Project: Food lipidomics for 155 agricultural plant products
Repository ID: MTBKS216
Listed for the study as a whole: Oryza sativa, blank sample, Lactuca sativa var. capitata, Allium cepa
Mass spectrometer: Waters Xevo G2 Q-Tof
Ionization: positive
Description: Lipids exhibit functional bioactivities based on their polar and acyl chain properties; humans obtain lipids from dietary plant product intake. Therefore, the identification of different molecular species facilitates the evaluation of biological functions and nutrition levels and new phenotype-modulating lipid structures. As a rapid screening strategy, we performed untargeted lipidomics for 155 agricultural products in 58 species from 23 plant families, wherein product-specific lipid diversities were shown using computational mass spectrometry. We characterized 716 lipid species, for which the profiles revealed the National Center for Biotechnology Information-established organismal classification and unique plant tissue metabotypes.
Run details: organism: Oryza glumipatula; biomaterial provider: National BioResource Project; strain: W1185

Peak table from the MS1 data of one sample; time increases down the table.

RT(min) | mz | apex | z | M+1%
5.17 | 253.141 | 7.0e2 | - | -
5.19 | 157.087 | 1.1e3 | - | -
5.19 | 903.556 | 1.1e3 | 1 | 51
5.19 | 213.111 | 1.1e3 | - | -
5.19 | 786.607 | 8.0e2 | - | -
5.19 | 193.142 | 6.9e2 | - | -
5.21 | 129.099 | 1.0e3 | - | -
5.21 | 371.315 | 6.3e2 | - | -
5.23 | 682.489 | 1.7e3 | - | -
5.23 | 1006.727 | 7.7e2 | - | -
5.23 | 227.197 | 6.6e2 | - | -
5.26 | 1182.877 | 7.7e2 | - | -
5.31 | 229.143 | 8.5e2 | - | -
5.31 | 274.164 | 8.0e2 | - | -
5.31 | 155.104 | 7.7e2 | - | -
5.31 | 262.165 | 6.2e2 | - | -
5.35 | 245.144 | 6.9e2 | - | -
5.35 | 598.545 | 6.8e2 | - | -
5.35 | 725.430 | 6.0e2 | - | -
5.38 | 752.636 | 1.0e3 | - | -
5.38 | 655.412 | 6.4e2 | - | -
5.38 | 625.535 | 6.2e2 | - | -
5.41 | 708.598 | 6.0e2 | - | -
5.43 | 267.155 | 8.5e2 | - | -
5.43 | 444.406 | 6.9e2 | - | -
5.45 | 195.109 | 7.9e2 | - | -
5.45 | 225.146 | 7.5e2 | - | -
5.45 | 157.083 | 6.1e2 | - | -
5.46 | 177.057 | 8.3e2 | - | -
5.46 | 151.107 | 8.3e2 | - | -
5.46 | 213.114 | 7.3e2 | - | -
5.46 | 153.091 | 6.1e2 | - | -
5.47 | 624.558 | 1.5e3 | - | -
5.47 | 882.638 | 1.3e3 | - | -
5.47 | 157.087 | 1.1e3 | - | -
5.47 | 241.145 | 6.0e2 | - | -
5.49 | 600.554 | 1.3e3 | - | -
5.49 | 201.112 | 8.1e2 | - | -
5.49 | 167.106 | 7.5e2 | - | -
5.51 | 607.467 | 1.8e3 | - | -
5.51 | 662.584 | 1.1e3 | - | -
5.51 | 185.116 | 7.6e2 | - | -
5.51 | 171.101 | 7.5e2 | - | -
5.53 | 427.378 | 1.6e3 | - | -
5.53 | 197.117 | 6.2e2 | - | -
5.54 | 171.149 | 1.5e3 | - | -
5.54 | 657.598 | 1.2e3 | - | -
5.54 | 139.048 | 9.4e2 | - | -
5.54 | 195.136 | 6.9e2 | - | -
5.54 | 246.172 | 6.7e2 | - | -
5.55 | 592.501 | 1.8e3 | - | -
5.55 | 684.208 | 1.2e3 | - | -
5.55 | 829.655 | 7.9e2 | - | -
5.55 | 260.151 | 7.1e2 | - | -
5.55 | 229.140 | 6.8e2 | - | -
5.56 | 171.104 | 9.2e2 | - | -
5.56 | 411.396 | 7.8e2 | - | -
5.56 | 255.159 | 7.0e2 | - | -
5.58 | 569.509 | 1.7e3 | - | -
5.58 | 685.207 | 1.2e3 | - | -
5.58 | 420.318 | 1.2e3 | - | -
5.58 | 205.080 | 9.8e2 | - | -
5.58 | 193.148 | 9.5e2 | - | -
5.58 | 728.611 | 8.9e2 | - | -
5.58 | 742.640 | 6.0e2 | - | -
5.60 | 251.185 | 1.6e3 | - | -
5.60 | 828.653 | 1.5e3 | - | -
5.60 | 684.592 | 9.9e2 | - | -
5.60 | 399.341 | 7.6e2 | - | -
5.60 | 314.277 | 6.6e2 | - | -
5.62 | 683.603 | 1.5e3 | - | -
5.62 | 225.112 | 8.0e2 | - | -
5.62 | 371.315 | 6.1e2 | - | -
5.64 | 849.665 | 1.0e3 | - | -
5.64 | 928.771 | 6.9e2 | - | -
5.64 | 309.226 | 6.4e2 | - | -
5.66 | 114.091 | 7.1e2 | - | -
5.66 | 642.599 | 6.8e2 | - | -
5.68 | 754.655 | 1.6e3 | - | -
5.68 | 573.543 | 1.3e3 | - | -
5.68 | 710.611 | 1.1e3 | - | -
5.68 | 768.665 | 6.8e2 | - | -
5.68 | 444.407 | 6.7e2 | - | -
5.68 | 800.616 | 6.6e2 | - | -
5.70 | 858.707 | 9.7e2 | - | -
5.70 | 246.169 | 7.7e2 | - | -
5.70 | 694.597 | 7.7e2 | - | -
5.70 | 726.586 | 6.1e2 | - | -
5.72 | 123.082 | 9.5e2 | - | -
5.72 | 726.616 | 9.0e2 | - | -
5.72 | 267.156 | 7.2e2 | - | -
5.75 | 255.162 | 8.9e2 | - | -
5.75 | 872.635 | 6.7e2 | - | -
5.75 | 338.340 | 6.3e2 | - | -
5.76 | 245.141 | 8.7e2 | - | -
5.76 | 244.191 | 7.1e2 | - | -
5.78 | 211.096 | 7.6e2 | - | -
5.78 | 269.250 | 6.0e2 | - | -
5.80 | 766.641 | 6.2e2 | - | -
5.81 | 791.643 | 1.2e3 | - | -
5.83 | 669.540 | 1.1e3 | - | -
5.84 | 641.628 | 1.8e3 | - | -
5.84 | 692.622 | 1.6e3 | 1 | 38
5.84 | 828.681 | 1.1e3 | 1 | 60
5.84 | 662.604 | 9.0e2 | - | -
5.84 | 213.150 | 8.5e2 | - | -
5.84 | 207.159 | 7.5e2 | - | -
5.84 | 831.671 | 6.9e2 | - | -
5.85 | 229.143 | 1.1e3 | - | -
5.85 | 626.576 | 8.1e2 | - | -
5.85 | 193.150 | 7.9e2 | - | -
5.85 | 856.692 | 7.5e2 | - | -
5.85 | 251.163 | 7.3e2 | - | -
5.85 | 393.293 | 6.0e2 | - | -
5.86 | 651.655 | 1.0e3 | - | -
5.86 | 371.311 | 9.6e2 | - | -
5.86 | 185.120 | 8.1e2 | - | -
5.86 | 413.257 | 7.6e2 | - | -
5.86 | 169.095 | 6.7e2 | - | -
5.86 | 873.640 | 6.2e2 | - | -
5.86 | 223.131 | 6.2e2 | - | -
5.87 | 427.374 | 1.5e3 | - | -
5.87 | 260.149 | 9.8e2 | - | -
5.87 | 213.112 | 8.8e2 | - | -
5.87 | 244.154 | 6.5e2 | - | -
5.87 | 420.324 | 1.8e3 | - | -
5.87 | 855.687 | 1.1e3 | - | -
5.87 | 692.610 | 8.3e2 | - | -
5.88 | 205.084 | 9.3e2 | - | -
5.88 | 855.674 | 8.7e2 | - | -
5.88 | 197.119 | 8.6e2 | - | -
5.88 | 269.254 | 7.5e2 | - | -
5.88 | 201.114 | 7.4e2 | - | -
5.88 | 792.656 | 6.8e2 | - | -
5.88 | 720.590 | 6.3e2 | - | -
5.88 | 209.116 | 6.1e2 | - | -
5.88 | 816.677 | 1.4e3 | - | -
5.88 | 141.094 | 7.9e2 | - | -
5.88 | 157.083 | 6.0e2 | - | -
5.88 | 188.953 | 1.0e3 | - | -
5.88 | 217.116 | 6.8e2 | - | -
5.88 | 428.377 | 6.0e2 | - | -
5.88 | 164.959 | 6.0e2 | - | -
5.90 | 183.102 | 1.5e3 | - | -
5.90 | 267.155 | 9.0e2 | - | -
5.90 | 171.146 | 7.8e2 | - | -
5.90 | 309.228 | 7.5e2 | - | -
5.90 | 253.148 | 6.0e2 | - | -
5.91 | 205.087 | 7.9e2 | - | -
5.91 | 195.104 | 7.0e2 | - | -
5.91 | 225.109 | 6.7e2 | - | -
5.91 | 139.050 | 6.6e2 | - | -
5.91 | 805.667 | 6.3e2 | 1 | 82
5.92 | 253.141 | 7.4e2 | - | -
5.93 | 151.097 | 8.0e2 | - | -
5.93 | 413.271 | 7.7e2 | - | -
5.93 | 103.113 | 6.9e2 | - | -
5.93 | 929.760 | 6.2e2 | - | -
5.93 | 413.263 | 8.9e2 | - | -
5.94 | 251.184 | 1.4e3 | - | -
5.94 | 928.765 | 1.0e3 | 1 | 59
5.94 | 318.188 | 8.0e2 | - | -
5.94 | 144.982 | 7.4e2 | - | -
5.94 | 809.627 | 1.6e3 | - | -
5.95 | 420.316 | 1.3e3 | - | -
5.95 | 187.134 | 8.8e2 | - | -
5.95 | 171.102 | 7.9e2 | - | -
5.95 | 155.110 | 7.8e2 | - | -
5.95 | 288.181 | 6.0e2 | - | -
5.96 | 167.108 | 8.9e2 | - | -
5.96 | 872.624 | 7.6e2 | - | -
5.96 | 810.646 | 8.8e2 | - | -
5.96 | 225.114 | 8.7e2 | - | -
5.96 | 111.080 | 8.3e2 | - | -
5.96 | 201.113 | 8.3e2 | - | -
5.96 | 211.097 | 8.0e2 | - | -
5.96 | 241.144 | 6.1e2 | - | -
5.97 | 888.561 | 7.0e2 | - | -
5.97 | 253.184 | 6.7e2 | - | -
5.97 | 449.354 | 6.7e2 | - | -
5.97 | 119.091 | 6.5e2 | - | -
5.97 | 137.098 | 6.5e2 | - | -
5.97 | 805.670 | 1.0e3 | - | -
5.97 | 213.149 | 9.6e2 | - | -
5.97 | 809.646 | 8.1e2 | - | -
5.97 | 260.152 | 7.7e2 | - | -
5.97 | 828.680 | 7.1e2 | - | -
5.97 | 399.344 | 1.3e3 | - | -
5.97 | 253.139 | 8.7e2 | - | -
5.97 | 444.402 | 7.7e2 | - | -
5.97 | 371.312 | 7.1e2 | - | -
5.98 | 809.607 | 1.0e3 | - | -
5.98 | 255.161 | 8.1e2 | - | -
5.99 | 193.143 | 9.3e2 | - | -
5.99 | 887.566 | 8.9e2 | - | -
5.99 | 311.288 | 7.2e2 | - | -
5.99 | 243.160 | 8.6e2 | - | -
6.00 | 427.380 | 1.6e3 | 1 | 35
6.00 | 251.193 | 1.0e3 | - | -
6.00 | 115.075 | 8.7e2 | - | -
6.00 | 241.147 | 7.3e2 | - | -
6.00 | 129.107 | 8.4e2 | - | -
6.01 | 185.081 | 6.1e2 | - | -
6.01 | 205.087 | 1.0e3 | - | -
6.01 | 121.098 | 6.3e2 | - | -
6.01 | 804.687 | 6.1e2 | - | -
6.01 | 619.525 | 1.7e3 | - | -
6.01 | 225.112 | 8.6e2 | - | -
6.01 | 253.143 | 7.6e2 | - | -
6.01 | 318.192 | 6.2e2 | - | -
6.02 | 863.620 | 1.5e3 | 1 | 40
6.02 | 229.145 | 1.3e3 | - | -
6.02 | 283.116 | 8.4e2 | - | -
6.02 | 444.404 | 7.3e2 | - | -
6.03 | 655.572 | 1.7e3 | - | -
6.03 | 190.959 | 1.5e3 | - | -
6.03 | 859.647 | 1.6e3 | - | -
6.03 | 101.060 | 7.2e2 | - | -
6.03 | 153.091 | 7.2e2 | - | -
6.03 | 635.505 | 6.4e2 | - | -
6.04 | 449.341 | 8.0e2 | 1 | 43
6.04 | 260.153 | 8.0e2 | - | -
6.04 | 119.090 | 6.7e2 | - | -
6.04 | 239.126 | 6.2e2 | - | -
6.04 | 211.131 | 1.2e3 | 1 | 21
6.04 | 195.128 | 9.1e2 | - | -
6.04 | 209.117 | 7.2e2 | - | -
6.05 | 171.148 | 1.3e3 | - | -
6.05 | 860.649 | 9.6e2 | - | -
6.05 | 269.245 | 6.0e2 | - | -
6.06 | 828.649 | 1.4e3 | - | -
6.06 | 156.112 | 1.3e3 | - | -
6.06 | 185.119 | 9.2e2 | - | -
6.06 | 620.523 | 8.6e2 | - | -
6.06 | 244.158 | 6.7e2 | - | -
6.06 | 197.118 | 6.0e2 | - | -
6.07 | 399.348 | 1.1e3 | - | -
6.07 | 655.646 | 6.5e2 | - | -
6.07 | 171.105 | 6.0e2 | - | -
6.08 | 722.606 | 1.5e3 | - | -
6.08 | 255.158 | 8.1e2 | - | -
6.08 | 902.749 | 7.6e2 | 1 | 48
6.10 | 579.535 | 1.7e3 | - | -
6.10 | 835.637 | 1.3e3 | 1 | 73
6.10 | 690.647 | 8.0e2 | - | -
6.12 | 758.226 | 1.6e3 | 1 | 63
6.12 | 661.514 | 1.6e3 | 1 | 42
6.12 | 229.146 | 9.0e2 | - | -
6.12 | 225.106 | 7.9e2 | - | -
6.14 | 668.617 | 1.7e3 | - | -
6.14 | 245.138 | 1.0e3 | - | -
6.14 | 807.668 | 6.8e2 | - | -
6.14 | 682.611 | 6.3e2 | - | -
6.14 | 199.100 | 6.0e2 | - | -
6.15 | 626.578 | 1.1e3 | - | -
6.15 | 215.124 | 7.2e2 | - | -
6.15 | 871.702 | 6.1e2 | - | -
6.16 | 854.712 | 1.3e3 | - | -
6.16 | 696.645 | 1.2e3 | 1 | 58
6.16 | 928.758 | 8.4e2 | - | -
6.16 | 906.759 | 6.5e2 | - | -
6.18 | 605.549 | 1.4e3 | - | -
6.18 | 905.768 | 1.1e3 | - | -
6.18 | 197.120 | 7.5e2 | - | -
6.18 | 260.150 | 7.0e2 | - | -
6.18 | 280.165 | 6.4e2 | - | -
6.19 | 877.632 | 1.6e3 | - | -
6.19 | 187.096 | 7.6e2 | - | -
6.20 | 828.647 | 1.9e3 | 1 | 49
6.20 | 251.187 | 1.8e3 | - | -
6.20 | 229.142 | 1.1e3 | - | -
6.20 | 600.572 | 1.4e3 | - | -
6.20 | 427.373 | 1.3e3 | - | -
6.20 | 627.601 | 8.9e2 | - | -
6.20 | 852.727 | 8.3e2 | - | -
6.22 | 211.095 | 9.9e2 | - | -
6.22 | 139.052 | 7.1e2 | - | -
6.22 | 279.092 | 6.4e2 | - | -
6.23 | 211.134 | 1.4e3 | - | -
6.23 | 169.123 | 7.0e2 | - | -
6.24 | 833.695 | 1.4e3 | - | -
6.24 | 141.091 | 8.7e2 | - | -
6.24 | 1002.793 | 8.4e2 | - | -
6.24 | 699.261 | 7.7e2 | - | -
6.24 | 1002.747 | 6.2e2 | - | -
6.25 | 930.768 | 1.8e3 | - | -
6.25 | 698.251 | 9.8e2 | - | -
6.25 | 151.100 | 8.9e2 | - | -
6.25 | 205.085 | 7.5e2 | - | -
6.26 | 213.113 | 9.4e2 | - | -
6.26 | 825.625 | 8.4e2 | - | -
6.26 | 851.620 | 8.0e2 | - | -
6.26 | 383.362 | 7.3e2 | - | -
6.26 | 195.125 | 6.4e2 | - | -
6.28 | 671.557 | 1.5e3 | 1 | 39
6.28 | 171.101 | 9.0e2 | - | -
6.28 | 519.478 | 8.4e2 | - | -
6.28 | 852.622 | 7.3e2 | - | -
6.28 | 288.177 | 6.3e2 | - | -
6.28 | 139.077 | 6.2e2 | - | -
6.28 | 680.617 | 6.0e2 | - | -
6.29 | 147.924 | 8.0e2 | - | -
6.29 | 932.791 | 7.7e2 | - | -
6.31 | 884.719 | 1.3e3 | 1 | 59
6.31 | 223.132 | 8.7e2 | - | -
6.31 | 255.158 | 6.4e2 | - | -
6.32 | 674.664 | 1.0e3 | - | -
6.32 | 139.049 | 7.9e2 | - | -
6.33 | 720.648 | 1.6e3 | - | -
6.33 | 195.116 | 1.0e3 | - | -
6.33 | 111.092 | 7.1e2 | - | -
6.33 | 213.145 | 6.7e2 | - | -
6.33 | 859.725 | 6.3e2 | - | -
6.34 | 726.703 | 1.2e3 | - | -
6.34 | 706.619 | 1.1e3 | - | -
6.34 | 193.148 | 8.9e2 | - | -
6.34 | 371.322 | 7.2e2 | - | -
6.35 | 171.104 | 8.3e2 | - | -
6.35 | 849.647 | 7.4e2 | - | -
6.36 | 399.351 | 1.2e3 | - | -
6.38 | 205.080 | 8.6e2 | - | -
6.38 | 187.098 | 6.3e2 | - | -
6.39 | 1022.786 | 1.2e3 | 1 | 69
6.39 | 207.156 | 6.3e2 | - | -
6.39 | 873.704 | 6.2e2 | - | -
6.41 | 157.087 | 1.1e3 | - | -
6.41 | 401.292 | 8.6e2 | - | -
6.41 | 229.145 | 8.3e2 | - | -
6.41 | 857.719 | 7.7e2 | - | -
6.41 | 205.091 | 7.3e2 | - | -
6.41 | 255.164 | 6.5e2 | - | -
6.41 | 881.769 | 6.3e2 | - | -
6.42 | 846.714 | 1.4e3 | - | -
6.42 | 913.762 | 1.2e3 | - | -
6.42 | 1048.804 | 1.1e3 | 1 | 84
6.42 | 398.381 | 6.8e2 | - | -
6.43 | 860.732 | 1.7e3 | 1 | 41
6.43 | 171.150 | 1.5e3 | - | -
6.43 | 931.768 | 8.3e2 | - | -
6.43 | 855.637 | 6.6e2 | - | -
6.45 | 114.092 | 5.9e2 | - | -
6.47 | 983.736 | 6.6e2 | - | -
6.47 | 255.159 | 7.6e2 | - | -
6.47 | 880.760 | 6.5e2 | - | -
6.47 | 903.745 | 6.2e2 | - | -
6.48 | 193.144 | 1.1e3 | - | -
6.48 | 902.734 | 6.4e2 | - | -
6.48 | 269.249 | 6.0e2 | - | -
6.49 | 879.653 | 9.9e2 | - | -
6.49 | 209.080 | 9.6e2 | - | -
6.49 | 201.114 | 8.9e2 | - | -
6.49 | 913.793 | 6.9e2 | 1 | 59
6.49 | 119.089 | 6.3e2 | - | -
6.50 | 420.319 | 1.6e3 | - | -
6.50 | 129.102 | 1.5e3 | - | -
6.50 | 861.749 | 8.3e2 | - | -
6.50 | 864.667 | 1.9e3 | - | -
6.50 | 872.584 | 9.7e2 | - | -
6.50 | 213.116 | 7.8e2 | - | -
6.50 | 127.111 | 7.3e2 | - | -
6.50 | 195.122 | 6.4e2 | - | -
6.51 | 188.959 | 1.7e3 | - | -
6.51 | 930.781 | 1.3e3 | - | -
6.51 | 237.166 | 9.4e2 | - | -
6.51 | 209.122 | 7.1e2 | - | -
6.51 | 806.670 | 6.2e2 | - | -
6.51 | 906.769 | 1.4e3 | 1 | 63
6.51 | 620.578 | 1.1e3 | - | -
6.51 | 930.761 | 7.2e2 | - | -
6.51 | 199.097 | 6.3e2 | - | -
6.51 | 983.712 | 6.0e2 | - | -
6.52 | 260.148 | 9.6e2 | - | -
6.52 | 185.119 | 8.7e2 | - | -
6.52 | 244.162 | 7.4e2 | - | -
6.52 | 171.152 | 1.2e3 | - | -
6.52 | 211.137 | 1.2e3 | - | -
6.52 | 928.740 | 1.1e3 | - | -
6.52 | 427.368 | 1.1e3 | - | -
6.52 | 570.532 | 8.5e2 | - | -
6.52 | 288.184 | 7.0e2 | - | -
6.52 | 830.665 | 6.8e2 | - | -
6.52 | 164.959 | 6.1e2 | - | -
6.53 | 225.109 | 8.2e2 | - | -
6.53 | 931.776 | 6.6e2 | - | -
6.54 | 155.107 | 9.8e2 | - | -
6.54 | 117.091 | 8.3e2 | - | -
6.54 | 267.154 | 7.4e2 | - | -
6.54 | 932.787 | 1.2e3 | - | -
6.54 | 908.775 | 8.8e2 | - | -
6.54 | 855.646 | 8.6e2 | - | -
6.54 | 229.141 | 8.3e2 | - | -
6.54 | 243.122 | 6.6e2 | - | -
6.54 | 902.750 | 6.1e2 | - | -
6.54 | 195.104 | 6.1e2 | - | -
6.54 | 269.174 | 5.9e2 | - | -
6.55 | 171.103 | 9.3e2 | - | -
6.55 | 156.114 | 6.8e2 | - | -
6.55 | 115.076 | 6.6e2 | - | -
6.55 | 227.128 | 1.8e3 | - | -
6.55 | 188.963 | 1.1e3 | - | -
